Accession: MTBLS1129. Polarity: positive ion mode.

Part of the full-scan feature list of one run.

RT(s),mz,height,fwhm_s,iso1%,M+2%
636,299.889,1.1e4,3,-,-
636,331.843,1.0e4,10,-,-
636,490.811,9.8e3,2,-,-
636,799.674,8.0e3,2,-,-
636,625.517,7.9e3,3,-,-
636,265.900,7.3e3,6,-,-
636,583.508,5.8e3,2,-,-
636,435.309,5.5e3,2,-,-
636,369.741,5.1e3,2,-,-
636,433.297,4.8e3,3,-,-
636,576.507,4.4e3,2,-,-
636,651.535,4.3e3,1,-,-
636,316.914,4.3e3,2,-,-
637,407.756,2.3e4,3,45,-
637,347.817,1.9e4,14,-,-
637,248.900,1.9e4,11,-,-
637,379.251,1.8e4,2,43,-
637,502.296,1.3e4,2,36,-
637,472.733,1.0e4,3,-,-
637,420.765,9.8e3,2,-,-
637,707.536,9.7e3,2,-,-
637,434.304,8.4e3,3,63,-
637,335.164,7.8e3,3,-,-
637,701.539,7.6e3,2,-,-
637,360.848,7.4e3,3,-,-
637,370.245,7.2e3,3,-,-
637,370.752,5.6e3,3,-,-
637,359.166,4.2e3,2,-,-
637,388.256,3.9e3,3,-,-
637,246.861,1.3e4,4,-,-
637,167.985,1.1e4,4,-,-
637,289.888,1.0e4,2,-,-
637,406.750,7.3e3,2,68,-
637,327.200,5.1e3,4,-,-
637,363.788,4.9e3,18,-,-
637,378.207,4.7e3,2,-,-
637,466.215,4.7e3,2,61,-
637,285.892,4.1e3,3,-,-
637,124.956,1.8e4,5,-,-
637,99.513,8.1e3,6,-,-
637,135.992,6.3e3,4,-,-
637,480.720,4.6e3,3,-,-
637,263.888,4.3e3,4,-,-
638,225.911,1.2e4,3,-,-
638,91.505,1.0e4,5,-,-
638,943.408,6.5e3,1,-,-
638,945.409,5.7e3,1,-,-
638,184.984,5.2e3,5,-,-
638,213.888,4.8e3,3,-,-
638,296.860,4.5e3,3,-,-
638,370.356,4.4e3,4,-,-
638,100.510,3.8e3,5,-,-
638,126.970,1.5e4,3,-,-
638,277.860,1.2e4,2,-,-
638,133.927,1.2e4,3,-,-
638,261.891,1.1e4,6,-,-
638,127.966,9.3e3,4,-,-
638,279.859,6.9e3,3,-,-
638,279.092,6.3e3,76,-,-
638,243.922,5.2e3,7,-,-
638,238.943,4.7e3,4,-,-
638,117.959,4.3e3,6,-,-
638,127.457,3.9e3,6,-,-
638,359.818,3.8e3,3,-,-
638,197.914,3.8e3,4,-,-
638,306.887,3.6e3,4,-,-
638,111.983,2.5e4,10,-,-
638,303.884,9.4e3,7,-,-
638,125.082,9.1e3,7,-,-
638,186.953,7.3e3,3,-,-
638,108.961,6.6e3,5,-,-
638,156.985,6.2e3,6,-,-
638,294.865,5.8e3,4,-,-
638,201.974,3.9e3,5,-,-
639,90.507,2.5e4,5,-,-
639,114.965,1.5e4,23,-,-
639,278.894,1.0e4,6,-,-
639,186.957,8.2e3,8,-,-
639,155.974,6.7e3,7,-,-
639,149.956,6.6e3,7,-,-
639,136.463,6.2e3,6,-,-
639,149.081,5.4e3,7,-,-
639,195.992,4.4e3,8,-,-
639,68.993,1.5e4,7,-,-
639,98.512,1.3e4,14,-,-
639,115.978,1.3e4,10,-,-
639,90.008,6.8e3,9,-,-
639,81.521,2.2e4,8,-,-
639,276.895,1.9e4,21,-,-
639,61.008,7.0e3,8,-,-
640,275.888,1.6e4,9,-,-
640,256.941,5.6e3,7,-,-
640,223.987,4.5e3,8,-,-
640,189.960,3.6e3,2,-,-
640,112.958,1.6e4,3,-,-
640,118.064,1.0e4,11,-,-
640,388.841,3.9e3,14,-,-
640,372.870,4.2e3,10,31,23
641,392.815,1.4e4,8,14,-
641,244.946,5.6e3,11,-,-
641,167.012,2.2e4,19,-,-
641,112.956,1.6e4,11,-,-
641,176.971,1.4e4,15,-,-
641,82.014,4.6e3,15,-,-
641,325.869,3.7e3,13,-,-
641,288.920,1.2e4,8,-,-
642,236.939,8.5e3,15,-,-
642,237.907,6.2e3,6,-,-
642,257.979,5.3e3,8,-,-
643,208.942,1.9e4,14,-,-
643,265.900,4.2e3,6,-,-
643,154.004,4.1e3,17,-,-
644,148.976,6.3e3,17,-,-
644,297.875,7.6e3,13,-,-
644,231.904,4.7e3,3,-,-
645,171.992,2.3e4,22,-,-
645,131.972,7.1e3,43,-,-
647,302.926,4.5e3,29,-,-
650,272.926,4.4e3,2,-,-
651,246.861,5.9e3,4,-,-
651,259.895,1.3e4,28,-,-
651,231.901,3.9e3,3,-,-
651,318.897,6.5e3,15,-,-
651,277.867,3.8e3,4,-,-
652,218.974,6.3e3,15,-,-
652,246.864,5.3e3,7,-,-
652,152.995,4.9e3,34,-,-
652,234.946,4.2e3,2,-,-
653,231.898,3.7e3,6,-,-
653,246.861,4.9e3,6,-,-
654,155.991,6.1e3,22,-,-
654,334.870,5.6e3,18,-,-
655,261.898,4.7e3,2,-,-
656,236.942,5.4e3,2,-,-
656,234.949,4.5e3,1,-,-
656,112.956,6.1e3,21,-,-
657,142.972,8.4e3,4,-,-
658,200.995,2.3e4,29,-,-
658,323.878,3.8e3,31,-,-
658,261.895,3.9e3,3,-,-
658,261.898,4.0e3,47,-,-
658,336.909,5.6e3,31,-,-
659,236.073,1.1e4,6,-,-
660,88.953,2.1e4,2,-,-
660,198.940,1.3e4,1,-,-
660,77.039,9.4e3,1,-,-
660,100.113,6.4e3,1,-,-
660,187.927,3.8e3,2,-,-
660,305.900,7.4e3,36,-,-
660,217.997,3.8e3,4,-,-
661,219.899,4.7e3,4,-,-
663,236.942,5.3e3,3,-,-
663,218.977,4.8e3,2,-,-
664,279.907,3.9e3,5,-,-
665,257.979,5.1e3,14,-,-
666,236.939,5.3e3,3,-,-
667,279.910,3.8e3,2,-,-
667,318.902,3.7e3,11,-,-
668,155.977,4.1e3,13,-,-
673,236.942,5.8e3,5,-,-
674,236.073,2.1e4,2,-,-
676,236.939,5.0e3,3,-,-
677,257.979,7.1e3,10,-,-
679,257.975,7.4e3,2,-,-
679,219.008,5.7e3,7,-,-
679,279.907,4.2e3,13,-,-
681,219.005,6.1e3,19,-,-
681,254.997,5.5e3,44,-,-
682,273.951,2.3e4,39,-,-
685,236.939,4.7e3,4,-,-
687,273.955,2.3e4,5,-,-
687,273.951,2.3e4,2,-,-
688,255.945,9.0e3,3,-,-
688,279.907,4.3e3,10,-,-
690,88.952,1.9e4,1,-,-
690,77.039,1.5e4,2,-,-
690,198.941,1.3e4,1,-,-
690,188.919,1.0e4,2,-,-
690,231.910,8.8e3,2,-,-
690,368.846,6.8e3,2,-,-
690,100.112,6.8e3,2,-,-
690,491.830,6.7e3,2,-,-
690,428.000,4.8e3,3,-,-
690,299.924,4.7e3,2,-,-
690,187.928,4.6e3,3,-,-
690,229.145,4.3e3,1,-,-
690,280.094,4.2e3,2,-,-
690,101.950,4.0e3,1,-,-
690,236.939,5.1e3,2,-,-
694,255.942,9.2e3,6,-,-
696,236.939,4.1e3,3,-,-
698,236.942,4.0e3,2,-,-
698,185.559,3.6e3,42,-,-
699,219.005,4.5e3,9,-,-
701,279.096,4.4e3,5,-,-
703,274.965,3.8e3,3,-,-
704,255.945,9.1e3,11,14,-
704,236.939,3.9e3,3,-,-
707,158.028,2.4e4,72,-,-
711,274.961,3.7e3,1,-,-
712,236.942,3.7e3,4,-,-
714,231.907,3.7e3,11,-,-
715,274.965,4.1e3,3,-,-
717,274.965,4.1e3,3,-,-
718,219.008,3.8e3,3,-,-
